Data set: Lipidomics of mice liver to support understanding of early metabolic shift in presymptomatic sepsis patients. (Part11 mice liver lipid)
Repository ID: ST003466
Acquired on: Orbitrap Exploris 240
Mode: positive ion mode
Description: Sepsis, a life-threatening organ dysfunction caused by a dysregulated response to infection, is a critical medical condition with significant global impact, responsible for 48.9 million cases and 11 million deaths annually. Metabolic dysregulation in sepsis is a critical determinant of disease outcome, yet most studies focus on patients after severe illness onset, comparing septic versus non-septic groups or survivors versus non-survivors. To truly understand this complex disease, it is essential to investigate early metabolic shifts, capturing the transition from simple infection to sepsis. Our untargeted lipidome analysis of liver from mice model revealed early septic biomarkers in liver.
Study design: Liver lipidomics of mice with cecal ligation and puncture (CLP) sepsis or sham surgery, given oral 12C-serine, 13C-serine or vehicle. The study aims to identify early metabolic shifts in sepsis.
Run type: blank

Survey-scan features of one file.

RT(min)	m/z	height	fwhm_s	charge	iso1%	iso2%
20.79	833.606	6.6e4	9	-	-	-
20.79	793.580	6.5e4	8	-	-	-
20.79	818.100	6.0e4	6	2	143	-
20.79	548.828	5.8e4	10	-	-	-
20.79	578.939	5.6e4	4	-	-	-
20.80	762.561	1.1e5	10	2	61	-
20.80	543.842	7.2e4	22	-	-	-
20.80	551.346	6.7e4	11	-	-	-
20.80	767.563	6.7e4	3	-	-	-
20.80	631.393	6.1e4	9	-	-	-
20.80	300.202	4.9e4	7	-	-	-
20.81	772.567	1.1e5	16	-	-	-
20.81	785.578	7.6e4	5	-	-	-
20.81	557.445	7.0e4	61	-	-	-
20.81	469.393	6.8e4	78	-	-	-
20.81	688.520	6.5e4	12	-	-	-
20.81	251.047	5.5e4	28	-	-	-
20.81	363.311	5.3e4	22	-	-	-
20.81	385.178	4.7e4	3	-	-	-
20.82	382.316	1.1e5	456	-	-	-
20.82	775.566	8.2e4	5	-	-	-
20.82	301.141	8.2e4	87	-	-	-
20.82	1043.772	7.5e4	13	-	-	-
20.82	819.596	6.4e4	6	-	-	-
20.82	865.527	5.5e4	3	-	-	-
20.82	544.893	5.3e4	4	-	-	-
20.82	470.332	4.8e4	5	-	-	-
20.83	803.589	8.9e4	28	-	-	-
20.83	740.884	5.9e4	11	-	-	-
20.83	576.535	5.6e4	5	-	-	-
20.84	832.607	1.3e5	9	-	-	-
20.84	808.595	6.8e4	4	-	-	-
20.84	788.577	6.3e4	11	-	-	-
20.84	776.235	6.2e4	8	-	-	-
20.84	333.300	5.9e4	11	-	-	-
20.84	801.586	5.2e4	6	-	-	-
20.84	327.008	5.2e4	9	-	-	-
20.84	1021.701	5.0e4	20	-	-	-
20.86	636.981	8.6e4	35	-	-	-
20.86	1072.295	8.0e4	46	-	-	-
20.86	691.507	7.0e4	4	-	-	-
20.86	796.582	6.9e4	3	-	-	-
20.86	487.393	6.3e4	24	-	-	-
20.86	953.042	6.2e4	14	-	-	-
20.86	755.221	6.2e4	7	-	-	-
20.86	830.610	5.7e4	5	-	-	-
20.86	972.720	5.6e4	3	-	-	-
20.86	732.447	5.2e4	12	-	-	-
20.87	777.235	7.2e4	7	-	-	-
20.87	604.456	7.1e4	13	-	-	-
20.87	1042.772	6.3e4	7	-	-	-
20.87	746.559	6.2e4	15	-	-	-
20.87	320.960	5.9e4	8	-	-	-
20.87	413.266	5.4e4	12	-	-	-
20.87	516.374	5.2e4	10	-	-	-
20.87	629.195	5.1e4	13	-	-	-
20.87	558.856	5.1e4	5	-	-	-
20.87	723.582	4.9e4	8	-	-	-
20.88	789.576	1.1e5	8	-	-	-
20.88	985.730	8.9e4	18	-	-	-
20.88	682.514	6.5e4	18	-	-	-
20.88	259.916	6.0e4	9	-	-	-
20.88	981.597	5.8e4	12	-	-	-
20.88	779.906	5.7e4	5	-	-	-
20.88	339.345	5.4e4	10	-	-	-
20.88	298.347	5.1e4	5	-	-	-
20.88	772.234	5.0e4	6	-	-	-
20.88	769.563	4.9e4	7	-	-	-
20.88	675.509	4.8e4	9	-	-	-
20.89	706.523	9.6e4	5	-	-	-
20.89	775.066	7.8e4	14	-	-	-
20.89	798.929	6.9e4	7	-	-	-
20.89	436.859	5.3e4	8	-	-	-
20.90	760.548	8.9e4	12	-	-	-
20.90	624.138	8.5e4	66	-	-	-
20.90	914.347	6.4e4	5	-	-	-
20.90	595.372	5.2e4	5	-	-	-
20.90	297.204	5.2e4	12	-	-	-
20.90	255.157	5.1e4	21	-	-	-
20.90	495.834	4.7e4	11	-	-	-
20.91	847.619	8.4e4	12	-	-	-
20.91	765.574	8.2e4	17	-	-	-
20.91	762.820	6.9e4	4	-	-	-
20.91	861.633	6.4e4	4	-	-	-
20.91	1091.743	6.1e4	5	-	-	-
20.91	953.582	5.6e4	19	-	-	-
20.91	744.548	5.4e4	8	-	-	-
20.91	766.563	5.2e4	5	-	-	-
20.91	353.267	4.7e4	5	-	-	-
20.92	673.493	7.3e4	8	-	-	-
20.92	439.382	7.2e4	5	-	-	-
20.92	659.480	6.2e4	10	-	-	-
20.92	1024.621	6.1e4	22	-	-	-
20.92	631.393	5.5e4	4	-	-	-
20.92	568.349	5.1e4	6	-	-	-
20.93	927.687	8.4e4	6	-	-	-
20.93	477.301	7.1e4	6	-	-	-
20.93	491.309	7.0e4	16	-	-	-
20.93	749.548	7.0e4	7	-	-	-
20.93	767.562	5.9e4	7	-	-	-
20.93	734.528	5.1e4	9	-	-	-
20.94	661.495	7.4e4	22	-	-	-
20.94	520.395	6.6e4	5	-	-	-
20.94	220.003	6.5e4	35	-	-	-
20.94	535.335	6.3e4	10	-	-	-
20.94	909.556	5.7e4	14	-	-	-
20.94	529.414	5.5e4	12	-	-	-
20.94	469.296	5.0e4	7	-	-	-
20.95	218.920	1.7e5	203	-	-	-
20.95	345.898	1.7e5	150	-	-	-
20.95	876.531	6.7e4	12	-	-	-
20.95	579.362	5.6e4	5	-	-	-
20.95	983.714	5.2e4	5	-	-	-
20.95	587.869	4.7e4	8	-	-	-
20.96	549.860	7.8e4	32	-	-	-
20.96	614.818	7.6e4	82	-	-	-
20.96	645.401	7.4e4	4	-	-	-
20.96	521.830	6.0e4	13	-	-	-
20.96	1041.634	4.9e4	5	-	-	-
20.96	631.895	4.8e4	5	-	-	-
20.96	609.881	4.7e4	6	-	-	-
20.98	569.434	1.6e5	83	1	31	-
20.98	410.856	1.2e5	99	-	-	-
20.98	583.879	9.7e4	28	-	-	-
20.98	557.348	7.6e4	7	-	-	-
20.98	709.824	6.8e4	41	-	-	-
20.98	750.794	6.2e4	7	-	-	-
20.98	653.408	5.9e4	5	-	-	-
20.98	656.494	5.8e4	5	-	-	-
20.98	1022.747	5.8e4	7	-	-	-
20.98	342.869	5.5e4	12	-	-	-
20.98	504.846	5.3e4	3	-	-	-
20.98	652.411	4.8e4	10	-	-	-
20.99	352.898	2.0e5	79	-	-	-
20.99	332.331	1.7e5	24	1	28	-
20.99	447.904	1.6e5	96	-	-	-
20.99	284.331	1.1e5	7	-	-	-
20.99	422.882	1.0e5	9	-	-	-
20.99	490.870	9.5e4	46	-	-	-
20.99	546.831	9.2e4	107	-	-	-
20.99	312.363	8.9e4	35	-	-	-
20.99	354.895	8.9e4	28	-	-	-
20.99	558.857	8.0e4	7	-	-	-
20.99	481.872	7.6e4	97	-	-	-
20.99	322.210	7.6e4	30	-	-	-
20.99	626.845	7.2e4	5	-	-	-
20.99	682.805	6.6e4	14	-	-	-
20.99	258.279	6.0e4	8	-	-	-
20.99	572.835	5.9e4	3	-	-	-
20.99	845.800	5.1e4	3	-	-	-
20.99	369.429	4.6e4	3	-	-	-
20.99	441.298	4.6e4	4	-	-	-
21.00	760.822	1.6e5	7	-	-	-
21.00	651.866	1.1e5	7	-	-	-
21.00	602.853	9.2e4	7	-	-	-
21.00	896.796	8.7e4	6	-	-	-
21.00	534.866	8.2e4	5	-	-	-
21.00	762.821	7.6e4	6	-	-	-
21.00	719.854	7.4e4	20	-	-	-
21.00	466.878	7.2e4	4	-	-	-
21.00	273.167	7.0e4	44	-	-	-
21.00	262.916	6.7e4	7	-	-	-
21.00	738.828	6.4e4	7	-	-	-
21.00	920.558	6.3e4	14	-	-	-
21.00	553.854	6.0e4	5	-	-	-
21.00	670.840	5.8e4	7	-	-	-
21.00	367.991	5.3e4	10	-	-	-
21.00	787.839	5.1e4	5	-	-	-
21.00	855.826	5.1e4	5	-	-	-
21.00	617.848	5.0e4	5	-	-	-
21.00	830.810	4.9e4	7	-	-	-
21.00	256.300	4.8e4	3	-	-	-
21.00	616.816	4.6e4	3	-	-	-
21.01	261.131	1.0e5	14	-	-	-
21.01	257.197	8.5e4	10	-	-	-
21.01	1032.772	7.9e4	7	-	-	-
21.01	757.814	7.3e4	3	-	-	-
21.01	1110.789	7.0e4	5	-	-	-
21.01	694.834	6.6e4	6	-	-	-
21.01	1020.808	6.6e4	5	-	-	-
21.01	806.815	6.4e4	4	-	-	-
21.01	398.890	6.4e4	6	-	-	-
21.01	215.125	6.2e4	13	-	-	-
21.01	285.154	6.1e4	12	-	-	-
21.01	522.899	5.6e4	5	-	-	-
21.01	1088.794	5.4e4	5	-	-	-
21.01	697.853	5.2e4	5	-	-	-
21.01	355.282	4.9e4	5	-	-	-
21.02	582.863	1.8e5	5	-	-	-
21.02	378.901	1.7e5	7	-	-	-
21.02	514.875	1.6e5	6	-	-	-
21.02	440.870	1.5e5	7	-	-	-
21.02	340.932	1.5e5	8	-	-	-
21.02	816.845	1.4e5	5	-	-	-
21.02	884.833	1.3e5	5	-	-	-
21.02	974.814	1.3e5	5	-	-	-
21.02	279.179	1.3e5	5	-	-	-
21.02	828.811	1.2e5	6	-	-	-
21.02	349.018	9.9e4	7	-	-	-
21.02	922.800	9.6e4	4	-	-	-
21.02	310.009	9.5e4	27	-	-	-
21.02	912.777	8.3e4	5	-	-	-
21.02	621.842	7.4e4	4	-	-	-
21.02	281.905	6.9e4	4	-	-	-
21.02	1100.761	6.7e4	4	-	-	-
21.02	966.788	6.0e4	6	-	-	-
21.02	984.770	5.6e4	5	-	-	-
21.02	689.829	5.1e4	5	-	-	-
21.03	304.895	2.1e5	11	-	-	-
21.03	906.826	1.9e5	5	-	-	-
21.03	748.856	1.9e5	5	1	32	-
21.03	832.820	1.9e5	5	-	-	-
21.03	395.411	1.8e5	3	-	-	-
21.03	900.808	1.6e5	5	1	35	-
21.03	1042.800	1.3e5	3	-	-	-
21.03	718.837	1.3e5	5	-	-	-
21.03	650.850	1.3e5	6	-	-	-
21.03	712.819	1.1e5	6	-	-	-
21.03	576.845	1.1e5	7	-	-	-
21.03	1036.784	1.1e5	5	-	-	-
21.03	786.825	1.0e5	6	-	-	-
21.03	508.858	9.3e4	7	-	-	-
21.03	644.833	9.1e4	7	-	-	-
21.03	780.807	9.0e4	5	-	-	-
21.03	204.957	8.4e4	9	-	-	-
21.03	854.812	8.2e4	5	-	-	-
21.03	964.782	8.0e4	32	-	-	-
21.03	952.819	7.8e4	5	-	-	-
21.03	990.788	7.6e4	3	-	-	-
21.03	848.794	7.5e4	5	-	-	-
21.03	389.973	6.8e4	22	-	-	-
21.03	916.781	6.4e4	4	-	-	-
21.03	1052.756	6.3e4	5	-	-	-
21.03	1058.774	6.1e4	3	-	-	-
21.03	878.815	5.7e4	5	-	-	-
21.03	1120.742	5.5e4	3	-	-	-
21.03	1026.758	5.3e4	5	-	-	-
21.03	802.800	5.1e4	4	-	-	-
21.03	310.913	4.9e4	8	-	-	-
21.03	546.893	4.8e4	5	-	-	-
21.03	372.883	4.7e4	9	-	-	-
21.03	876.802	4.7e4	3	-	-	-
21.04	346.010	1.7e5	8	-	-	-
21.04	764.833	1.7e5	6	-	-	-
21.04	686.821	9.1e4	7	-	-	-
21.04	844.791	8.3e4	6	-	-	-
21.04	1104.771	7.9e4	3	-	-	-
21.04	742.840	7.3e4	5	-	-	-
21.04	810.827	7.2e4	5	-	-	-
21.04	980.766	6.1e4	7	-	-	-
21.04	758.817	6.1e4	5	-	-	-
21.04	622.841	5.2e4	9	-	-	-
21.04	894.791	5.1e4	5	-	-	-
21.04	938.775	5.0e4	5	-	-	-
21.04	477.909	4.9e4	5	-	-	-
21.04	351.013	4.7e4	5	-	-	-
21.05	220.935	1.6e5	23	-	-	-
21.05	572.846	1.5e5	5	-	-	-
21.05	368.883	1.4e5	7	-	-	-
21.05	356.909	1.4e5	10	-	-	-
21.05	968.797	9.9e4	5	-	-	-
21.05	776.803	9.7e4	5	-	-	-
21.05	822.794	7.7e4	7	-	-	-
21.05	538.877	7.6e4	8	-	-	-
21.05	890.782	7.5e4	6	-	-	-
21.05	606.865	7.5e4	7	-	-	-
21.05	550.847	7.2e4	8	-	-	-
21.05	674.852	7.1e4	7	-	-	-
21.05	958.767	6.2e4	6	-	-	-
21.05	520.831	5.9e4	4	-	-	-
21.05	962.776	5.5e4	4	-	-	-
21.05	309.131	4.9e4	5	-	-	-
21.06	436.871	1.5e5	7	-	-	-
21.06	504.859	1.4e5	5	-	-	-
21.06	232.908	1.3e5	8	-	-	-
21.06	640.833	1.1e5	4	-	-	-
21.06	708.816	9.6e4	7	-	-	-
21.06	618.834	8.0e4	9	-	-	-
21.06	754.807	8.0e4	7	-	-	-
21.06	414.875	7.5e4	6	-	-	-
21.06	906.765	7.3e4	5	-	-	-
21.06	826.803	7.0e4	5	-	-	-
21.06	482.859	6.4e4	20	-	-	-
21.06	770.785	6.3e4	6	-	-	-
21.06	702.803	6.2e4	6	-	-	-
21.06	690.828	6.1e4	8	-	-	-
21.06	224.956	6.0e4	9	-	-	-
21.06	258.116	6.0e4	13	-	-	-
21.06	1042.735	4.6e4	5	-	-	-
21.07	566.829	7.1e4	7	-	-	-
21.08	430.854	9.6e4	9	-	-	-
21.08	634.816	7.7e4	6	-	-	-
21.08	346.889	7.2e4	9	-	-	-
21.08	442.828	5.4e4	6	-	-	-
21.09	306.852	9.6e4	7	-	-	-
21.09	498.841	7.6e4	7	-	-	-
21.12	470.890	7.1e4	15	-	-	-
21.13	294.878	1.3e5	18	-	-	-
21.13	362.866	1.3e5	14	-	-	-
21.13	278.901	7.4e4	12	-	-	-
21.13	284.870	6.9e4	9	-	-	-
21.13	554.854	5.7e4	17	-	-	-
21.14	368.822	4.6e4	14	-	-	-
21.17	486.867	7.6e4	24	-	-	-
21.20	379.014	1.9e5	3	-	-	-
21.21	402.902	8.6e4	21	-	-	-
21.21	408.859	4.8e4	16	-	-	-
21.23	334.915	1.0e5	29	1	19	-
21.32	418.880	1.2e5	36	-	-	-
21.94	469.800	1.6e5	3	-	-	-
21.94	424.839	1.4e5	3	-	-	-
21.94	408.791	1.1e5	3	-	-	-
21.94	532.857	8.8e4	7	-	-	-
21.94	732.547	8.0e4	3	-	-	-
21.94	540.448	7.6e4	3	-	-	-
